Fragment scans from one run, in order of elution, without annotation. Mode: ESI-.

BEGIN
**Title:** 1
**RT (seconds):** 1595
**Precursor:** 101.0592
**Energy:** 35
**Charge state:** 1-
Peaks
101.059   100 | 56.994   88 | 60.992   54 | 99.041   4 | 61.987   3
END

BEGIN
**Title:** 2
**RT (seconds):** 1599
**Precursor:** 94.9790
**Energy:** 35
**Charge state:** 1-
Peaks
76.968   100 | 94.979   72
END

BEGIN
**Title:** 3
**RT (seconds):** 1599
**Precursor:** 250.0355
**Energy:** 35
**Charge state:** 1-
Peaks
166.053   100
END

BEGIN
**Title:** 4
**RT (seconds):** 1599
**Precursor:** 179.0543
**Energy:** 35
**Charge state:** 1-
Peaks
179.054   100 | 161.044   61 | 134.971   58 | 64.928   48 | 58.945   43
END

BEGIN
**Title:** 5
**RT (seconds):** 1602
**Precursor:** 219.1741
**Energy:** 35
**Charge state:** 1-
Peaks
219.174   100 | 219.091   1 | 219.218   1 | 219.140   1 | 219.114   1 | 219.271   1 | 219.248   1
END

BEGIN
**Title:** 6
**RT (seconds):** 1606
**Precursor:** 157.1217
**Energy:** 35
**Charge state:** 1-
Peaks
157.122   100 | 113.059   9 | 90.970   9 | 134.971   3 | 74.908   3
END

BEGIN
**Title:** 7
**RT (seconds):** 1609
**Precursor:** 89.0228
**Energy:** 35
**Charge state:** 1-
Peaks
89.023   100 | 73.010   7 | 71.012   3
END

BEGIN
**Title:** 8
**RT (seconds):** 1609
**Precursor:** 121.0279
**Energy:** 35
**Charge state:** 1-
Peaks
121.028   100 | 93.033   24 | 94.992   13 | 113.886   8 | 62.921   5
END

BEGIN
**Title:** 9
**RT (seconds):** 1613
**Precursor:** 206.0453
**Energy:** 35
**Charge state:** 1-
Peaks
166.053   100 | 79.956   7
END

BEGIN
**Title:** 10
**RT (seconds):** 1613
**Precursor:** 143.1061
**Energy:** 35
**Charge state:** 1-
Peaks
143.106   100 | 99.043   17 | 78.998   7 | 115.039   5 | 105.976   4 | 76.990   4
END

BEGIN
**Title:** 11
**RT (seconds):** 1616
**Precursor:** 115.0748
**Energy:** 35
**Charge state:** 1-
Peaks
71.012   100 | 115.075   72 | 71.049   20 | 68.994   11 | 97.028   6 | 59.013   5
END

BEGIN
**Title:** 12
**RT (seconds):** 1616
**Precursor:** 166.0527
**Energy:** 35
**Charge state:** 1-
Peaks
166.053   100 | 79.956   38 | 68.994   6 | 80.964   3 | 122.966   2
END

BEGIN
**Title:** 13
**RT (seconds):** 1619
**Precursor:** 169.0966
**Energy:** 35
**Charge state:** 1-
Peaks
169.097   100 | 125.096   7 | 71.012   6 | 142.122   3 | 82.028   3 | 65.904   3 | 56.995   2 | 52.018   2
END

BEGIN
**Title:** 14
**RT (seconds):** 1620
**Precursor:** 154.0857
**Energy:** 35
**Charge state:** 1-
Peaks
154.086   100 | 127.024   20 | 110.059   8 | 136.972   8 | 96.102   7
END

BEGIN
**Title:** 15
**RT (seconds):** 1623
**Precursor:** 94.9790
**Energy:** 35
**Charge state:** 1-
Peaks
76.968   100 | 94.979   72
END

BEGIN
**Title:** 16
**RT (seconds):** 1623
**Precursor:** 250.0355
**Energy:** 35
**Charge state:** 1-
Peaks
166.053   100
END

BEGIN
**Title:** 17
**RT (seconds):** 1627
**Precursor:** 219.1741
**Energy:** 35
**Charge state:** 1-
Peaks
219.174   100 | 219.085   1 | 219.208   1 | 219.251   1 | 219.131   1 | 219.116   1
END

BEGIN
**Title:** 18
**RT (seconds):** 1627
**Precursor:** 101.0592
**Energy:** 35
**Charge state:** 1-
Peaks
101.059   100 | 56.994   90 | 60.992   54 | 61.987   4 | 99.041   3
END

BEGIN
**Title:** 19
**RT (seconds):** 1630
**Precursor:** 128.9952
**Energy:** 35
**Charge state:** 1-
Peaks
128.995   100 | 58.992   81 | 68.994   74 | 85.028   7 | 85.064   3
END

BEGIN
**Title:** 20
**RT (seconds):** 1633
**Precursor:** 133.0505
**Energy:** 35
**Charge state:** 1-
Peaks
133.050   100 | 80.963   24
END

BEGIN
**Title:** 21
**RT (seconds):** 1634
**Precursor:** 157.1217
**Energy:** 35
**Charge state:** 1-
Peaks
157.122   100 | 113.059   11 | 90.970   10 | 74.992   4 | 75.934   2 | 87.043   2
END

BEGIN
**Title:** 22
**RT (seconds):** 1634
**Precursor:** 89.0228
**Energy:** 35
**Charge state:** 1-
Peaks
89.023   100 | 73.010   5 | 59.012   4 | 63.052   3 | 60.036   3
END

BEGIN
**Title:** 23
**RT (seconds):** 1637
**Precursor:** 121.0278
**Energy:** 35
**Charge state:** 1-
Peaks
121.028   100 | 93.033   34 | 94.991   15 | 108.133   6
END

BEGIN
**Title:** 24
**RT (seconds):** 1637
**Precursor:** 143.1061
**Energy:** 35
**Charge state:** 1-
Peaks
143.106   100 | 99.044   21 | 78.998   7 | 100.075   6 | 74.935   4 | 80.872   4 | 56.038   4
END

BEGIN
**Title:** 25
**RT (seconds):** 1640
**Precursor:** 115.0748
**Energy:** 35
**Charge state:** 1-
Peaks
71.012   100 | 115.075   85 | 71.049   24 | 68.994   12 | 97.028   8 | 59.012   7 | 72.091   6
END

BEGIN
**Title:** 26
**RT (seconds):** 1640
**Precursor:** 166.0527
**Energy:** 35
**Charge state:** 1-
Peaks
166.053   100 | 79.956   37 | 68.994   5 | 80.964   3 | 122.966   2
END

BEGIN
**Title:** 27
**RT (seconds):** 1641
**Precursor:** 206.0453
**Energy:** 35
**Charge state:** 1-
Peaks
166.053   100 | 79.956   7
END

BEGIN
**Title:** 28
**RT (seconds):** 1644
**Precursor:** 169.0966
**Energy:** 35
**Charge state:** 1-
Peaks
169.097   100 | 71.012   7 | 125.096   6 | 53.013   3 | 142.123   3
END

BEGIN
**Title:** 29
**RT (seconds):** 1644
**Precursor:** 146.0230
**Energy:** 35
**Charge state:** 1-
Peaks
129.684   100 | 105.424   98 | 82.256   95 | 56.994   87 | 129.695   86 | 74.396   83 | 76.680   81
END

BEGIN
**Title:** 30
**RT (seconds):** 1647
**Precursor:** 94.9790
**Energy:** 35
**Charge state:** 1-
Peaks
76.968   100 | 94.979   74
END

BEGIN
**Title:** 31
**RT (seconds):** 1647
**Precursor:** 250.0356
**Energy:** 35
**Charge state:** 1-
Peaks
166.053   100 | 79.956   3
END

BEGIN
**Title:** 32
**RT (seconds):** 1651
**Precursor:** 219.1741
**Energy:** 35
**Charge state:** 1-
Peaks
219.174   100 | 219.138   1 | 219.084   1 | 219.252   1 | 219.220   1 | 219.116   1
END

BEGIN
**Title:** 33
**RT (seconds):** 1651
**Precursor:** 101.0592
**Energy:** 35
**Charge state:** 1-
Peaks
101.059   100 | 56.994   99 | 60.992   51
END

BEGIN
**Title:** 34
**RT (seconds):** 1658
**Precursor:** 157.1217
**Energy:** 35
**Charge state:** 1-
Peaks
157.122   100 | 90.970   15 | 113.059   11 | 134.972   3 | 130.938   3 | 127.094   3 | 61.977   3
END

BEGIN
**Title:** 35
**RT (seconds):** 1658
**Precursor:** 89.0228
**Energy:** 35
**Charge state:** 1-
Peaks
89.023   100 | 73.010   6 | 71.012   4 | 60.008   3
END

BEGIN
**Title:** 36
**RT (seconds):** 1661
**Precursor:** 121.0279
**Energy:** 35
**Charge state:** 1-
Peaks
121.028   100 | 93.033   36 | 94.991   9
END

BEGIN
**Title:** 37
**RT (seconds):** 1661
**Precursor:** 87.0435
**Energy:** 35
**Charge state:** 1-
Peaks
87.044   100 | 81.759   4 | 64.680   4 | 62.105   4 | 78.779   4 | 62.852   4
END

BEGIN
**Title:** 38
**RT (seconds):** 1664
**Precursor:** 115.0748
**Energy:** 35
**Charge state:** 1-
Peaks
71.012   100 | 115.075   76 | 71.049   18 | 68.994   12 | 72.016   6 | 73.903   5
END

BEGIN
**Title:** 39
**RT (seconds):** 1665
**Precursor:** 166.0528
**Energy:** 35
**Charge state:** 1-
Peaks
166.053   100 | 79.956   34 | 68.994   6 | 80.964   3 | 122.966   2
END

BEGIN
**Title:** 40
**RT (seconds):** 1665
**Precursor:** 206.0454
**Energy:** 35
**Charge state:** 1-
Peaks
166.053   100 | 79.956   7
END

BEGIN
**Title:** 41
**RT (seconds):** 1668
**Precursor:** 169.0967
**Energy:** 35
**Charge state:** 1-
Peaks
169.097   100 | 71.012   7 | 125.095   7 | 140.070   3 | 105.047   2
END

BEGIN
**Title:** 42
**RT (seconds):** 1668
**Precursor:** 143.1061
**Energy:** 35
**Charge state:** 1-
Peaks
143.106   100 | 99.044   15 | 78.998   8 | 99.080   6 | 134.136   4 | 66.064   4 | 78.045   4
END

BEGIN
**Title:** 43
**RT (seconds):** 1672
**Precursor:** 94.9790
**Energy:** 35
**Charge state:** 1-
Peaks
76.968   100 | 94.979   77
END

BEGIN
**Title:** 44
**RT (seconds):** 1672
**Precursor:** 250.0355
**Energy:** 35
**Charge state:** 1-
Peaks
166.053   100
END

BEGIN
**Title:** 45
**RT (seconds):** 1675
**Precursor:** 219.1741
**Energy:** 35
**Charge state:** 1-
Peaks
219.174   100 | 219.139   2 | 219.258   1 | 219.219   1 | 219.116   1 | 219.100   1
END

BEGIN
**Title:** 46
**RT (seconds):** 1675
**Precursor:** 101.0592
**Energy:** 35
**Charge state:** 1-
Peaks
101.059   100 | 56.994   90 | 60.992   51 | 99.041   5 | 73.028   3 | 61.987   3
END

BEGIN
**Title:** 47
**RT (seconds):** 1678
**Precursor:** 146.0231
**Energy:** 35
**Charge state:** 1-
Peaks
61.987   100 | 55.918   93 | 83.014   78 | 74.094   76
END

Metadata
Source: Mus musculus
Instrument: Thermo Q Exactive Orbitrap
Treatment: 13C-glucose infusion of dam for 3 hours
Genotype: wild type dam
Health: normal pregnancy (euglycemic)
Time: embryonic day 18
Material: maternal serum
Dataset: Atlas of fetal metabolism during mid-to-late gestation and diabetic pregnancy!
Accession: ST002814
